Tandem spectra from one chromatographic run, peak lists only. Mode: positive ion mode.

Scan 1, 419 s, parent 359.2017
70.0649; 100.0
70.0696; 33.3
88.0752; 33.3
112.0877; 33.3
128.9511; 33.3
175.1078; 33.3
175.1245; 66.7
179.0590; 33.3
227.1139; 66.7
296.0958; 33.3
329.1976; 33.3

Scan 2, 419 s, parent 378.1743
120.0620; 50.0
130.0929; 100.0
134.0965; 100.0
140.0685; 50.0
200.0302; 100.0
223.0913; 50.0
223.1102; 100.0
276.0626; 50.0

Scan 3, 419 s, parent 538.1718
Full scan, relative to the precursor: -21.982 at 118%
281.0463; 50.0
374.0818; 50.0
494.1190; 100.0
494.1377; 100.0

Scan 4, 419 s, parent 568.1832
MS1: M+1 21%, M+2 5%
568.1823; 100.0

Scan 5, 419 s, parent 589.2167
180.0852; 100.0
529.9009; 20.0
529.9203; 20.0
584.1464; 40.0
584.1735; 40.0

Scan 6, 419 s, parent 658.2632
70.0661; 100.0
86.0911; 100.0
156.0798; 100.0
459.2655; 100.0

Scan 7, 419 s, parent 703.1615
637.2866; 100.0
658.2693; 100.0
701.0123; 100.0

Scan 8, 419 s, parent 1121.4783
1120.4768; 11.1
1121.1072; 11.1
1121.1637; 11.1
1121.3236; 11.1
1121.3707; 11.1
1121.4507; 22.2
1121.4836; 44.2
1121.5400; 100.0
1121.5636; 55.0
1121.6154; 33.1
1121.6719; 22.2
1121.7942; 11.1
1121.8507; 22.2
1121.9402; 11.1

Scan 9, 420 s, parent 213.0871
93.0439; 100.0

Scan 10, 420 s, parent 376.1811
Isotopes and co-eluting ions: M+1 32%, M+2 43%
60.0538; 50.0
70.0602; 50.0
102.0531; 50.0
116.0678; 100.0
154.0604; 50.0
158.0911; 100.0
174.0735; 100.0
174.0847; 50.0
175.1245; 100.0
376.1774; 50.0

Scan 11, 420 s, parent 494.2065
126.0490; 100.0
148.0556; 50.0
177.0788; 50.0
204.0750; 50.0
246.1232; 50.0
257.0576; 50.0
273.1053; 50.0

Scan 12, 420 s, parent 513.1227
145.0616; 33.3
179.0401; 33.3
206.0551; 33.3
211.0226; 33.3
231.0336; 66.7
384.0815; 33.3
513.1212; 100.0

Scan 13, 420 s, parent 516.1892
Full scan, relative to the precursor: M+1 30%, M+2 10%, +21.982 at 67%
70.0660; 50.0
396.1406; 100.0
397.1201; 50.0
415.1269; 50.0
415.1555; 50.0

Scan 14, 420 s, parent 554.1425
453.1126; 50.0
510.1112; 100.0

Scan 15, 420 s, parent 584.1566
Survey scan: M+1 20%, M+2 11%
371.2280; 66.7
566.1541; 100.0
566.1775; 66.7
582.3340; 66.7

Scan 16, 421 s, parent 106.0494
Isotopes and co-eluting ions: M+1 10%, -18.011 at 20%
42.0390; 100.0

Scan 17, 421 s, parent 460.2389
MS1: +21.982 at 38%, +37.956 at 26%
129.1011; 100.0
216.1216; 33.3
216.1402; 33.3
309.1487; 33.3
313.1469; 33.3
345.1505; 33.3
417.2741; 33.3

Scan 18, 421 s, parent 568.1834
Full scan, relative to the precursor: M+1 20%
550.1757; 0.6
568.1888; 100.0

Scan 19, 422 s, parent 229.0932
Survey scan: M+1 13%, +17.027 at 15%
70.0589; 100.0
84.0407; 33.3
95.0593; 33.3
102.0530; 33.3
111.0648; 33.3
123.0722; 66.7
132.0555; 33.3
132.0652; 33.3
137.0826; 100.0
165.0748; 100.0
169.0688; 33.3
183.0844; 100.0
211.0857; 33.3

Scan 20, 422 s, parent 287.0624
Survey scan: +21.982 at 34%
70.0660; 100.0

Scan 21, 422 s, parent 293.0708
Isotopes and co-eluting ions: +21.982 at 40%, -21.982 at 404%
62.9764; 33.3
70.0648; 33.3
84.0768; 33.3
120.0003; 33.3
120.0111; 33.3
164.0239; 33.3
164.0365; 100.0
174.0122; 33.3
204.0186; 33.3
213.0297; 33.3

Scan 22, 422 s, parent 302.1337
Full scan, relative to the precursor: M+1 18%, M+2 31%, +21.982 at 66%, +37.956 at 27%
70.0601; 25.0
70.0695; 25.0
86.0624; 100.0
143.0846; 100.0
245.1122; 25.0

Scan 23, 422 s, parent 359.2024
70.0613; 33.3
72.0822; 33.3
88.0724; 33.3
157.0942; 33.3
175.1187; 100.0
227.1116; 33.3
237.0872; 33.3
244.1627; 33.3
255.1392; 66.7
324.1557; 33.3
325.1533; 33.3
359.1972; 66.7

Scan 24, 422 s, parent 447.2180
102.0473; 33.3
112.0890; 33.3
116.0722; 33.3
130.0928; 33.3
154.0585; 33.3
158.0856; 33.3
175.1094; 66.7
175.1243; 100.0
255.0988; 66.7
259.1411; 33.3
276.1627; 33.3
287.1234; 33.3
287.1401; 33.3
315.1391; 33.3
385.1862; 33.3
411.1934; 33.3
429.2043; 66.7
429.2364; 33.3

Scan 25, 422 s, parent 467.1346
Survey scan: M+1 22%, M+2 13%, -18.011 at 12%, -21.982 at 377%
70.0660; 25.0
317.0679; 25.0
317.0904; 25.0
347.0952; 50.0
437.1124; 25.0
437.1241; 75.0
437.1506; 25.0
437.1682; 50.0
450.1230; 75.0
467.1403; 100.0

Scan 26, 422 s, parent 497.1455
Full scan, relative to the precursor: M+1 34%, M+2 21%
133.0862; 100.0
190.0438; 100.0
335.0977; 100.0
341.9673; 100.0

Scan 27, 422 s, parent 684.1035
97.0286; 30.9
152.0541; 100.0
221.0765; 15.4
227.0247; 30.9
227.0523; 15.4
281.0625; 15.4
307.0297; 15.4
321.0513; 30.9
339.0553; 46.3
341.0169; 15.4
341.0351; 15.4
355.0440; 15.4
355.0625; 15.4
403.0616; 15.4
429.0850; 46.3
429.1112; 15.4
515.0228; 15.4
533.0135; 15.4
533.0427; 15.4
533.0718; 15.4
568.1883; 90.1
675.8085; 15.4

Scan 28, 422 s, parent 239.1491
134.0672; 100.0
134.0754; 100.0
180.0720; 100.0

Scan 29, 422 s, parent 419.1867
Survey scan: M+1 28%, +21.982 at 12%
70.0649; 40.1
110.0690; 13.4
112.0847; 13.4
116.0723; 13.4
122.0736; 13.4
158.0540; 13.4
158.0875; 26.8
175.1226; 100.0
242.1492; 13.4
273.1192; 26.8
371.1657; 13.4
401.1656; 13.4
401.1853; 13.4
419.1852; 66.6

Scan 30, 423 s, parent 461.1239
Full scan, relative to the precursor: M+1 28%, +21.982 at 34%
119.0816; 100.0
129.0963; 100.0

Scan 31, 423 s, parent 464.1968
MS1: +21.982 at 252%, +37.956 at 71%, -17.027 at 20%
86.0924; 33.3
126.0474; 100.0
126.0553; 33.3
227.0546; 33.3
243.1101; 33.3
244.0882; 33.3
244.1014; 33.3
261.1267; 66.7
261.1426; 33.3
296.0933; 33.3
464.1963; 33.3

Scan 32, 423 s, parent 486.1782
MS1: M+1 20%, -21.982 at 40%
226.0626; 3.8
266.0592; 7.6
266.0752; 7.6
312.1083; 3.8
349.1196; 3.8
358.1064; 3.8
358.1410; 3.8
366.1231; 11.4
366.1392; 7.6
366.1769; 3.8
431.8756; 3.8
451.1525; 3.8
468.1496; 3.8
468.2803; 3.8
469.1230; 3.8
469.1535; 18.9
469.1808; 3.8
486.1826; 100.0

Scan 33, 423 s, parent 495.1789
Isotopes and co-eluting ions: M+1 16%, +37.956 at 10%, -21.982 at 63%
123.0474; 25.0
238.0795; 25.0
275.0688; 25.0
340.1096; 25.0
358.1118; 100.0
375.1234; 25.0
375.1451; 50.0

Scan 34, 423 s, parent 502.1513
502.1226; 37.0
502.1635; 100.0
502.1950; 18.5
502.2202; 18.5
502.3241; 18.5

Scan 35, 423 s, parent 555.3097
70.0649; 17.4
161.1322; 34.7
199.0991; 17.4
227.1012; 17.4
297.1776; 17.4
329.2103; 69.4
440.2738; 17.4
457.1838; 17.4
555.3098; 100.0

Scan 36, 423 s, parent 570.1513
177.0227; 16.2
179.0420; 16.2
231.0379; 16.2
263.0468; 16.2
297.0516; 16.2
308.0724; 32.4
371.2388; 32.4
381.0581; 16.2
408.1107; 16.2
441.1205; 100.0
441.1470; 16.2
552.1585; 16.2

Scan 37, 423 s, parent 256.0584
56.0469; 33.3
81.0420; 33.3
82.0496; 33.3
83.0569; 66.7
83.0659; 66.7
93.0452; 33.3
110.0661; 100.0
110.0720; 33.3
114.9517; 66.7
158.9332; 33.3

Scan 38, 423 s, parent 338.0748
57.0667; 50.0
69.0698; 50.0
72.0763; 50.0
81.0673; 50.0
83.0838; 50.0
97.0260; 100.0
97.0606; 50.0
97.1021; 100.0
108.0571; 100.0
109.0967; 50.0
114.0871; 50.0
125.0900; 50.0
126.0632; 100.0

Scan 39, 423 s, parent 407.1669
70.0637; 33.3
112.0698; 33.3
112.0787; 100.0
161.0894; 33.3
209.0777; 33.3
253.9579; 33.3
263.1425; 33.3
287.1237; 33.3
362.0796; 33.3
371.1386; 33.3

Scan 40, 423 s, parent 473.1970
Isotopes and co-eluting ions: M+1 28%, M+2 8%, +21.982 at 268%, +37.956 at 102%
70.0649; 33.3
126.0537; 100.0
156.0710; 33.3
235.0838; 33.3
236.0587; 33.3
236.0759; 33.3
253.0786; 33.3
253.0942; 100.0
253.1054; 33.3
270.1086; 66.7
270.1224; 66.7

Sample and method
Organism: Homo sapiens
Mass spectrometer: ABI Sciex 6600 TripleTOF
This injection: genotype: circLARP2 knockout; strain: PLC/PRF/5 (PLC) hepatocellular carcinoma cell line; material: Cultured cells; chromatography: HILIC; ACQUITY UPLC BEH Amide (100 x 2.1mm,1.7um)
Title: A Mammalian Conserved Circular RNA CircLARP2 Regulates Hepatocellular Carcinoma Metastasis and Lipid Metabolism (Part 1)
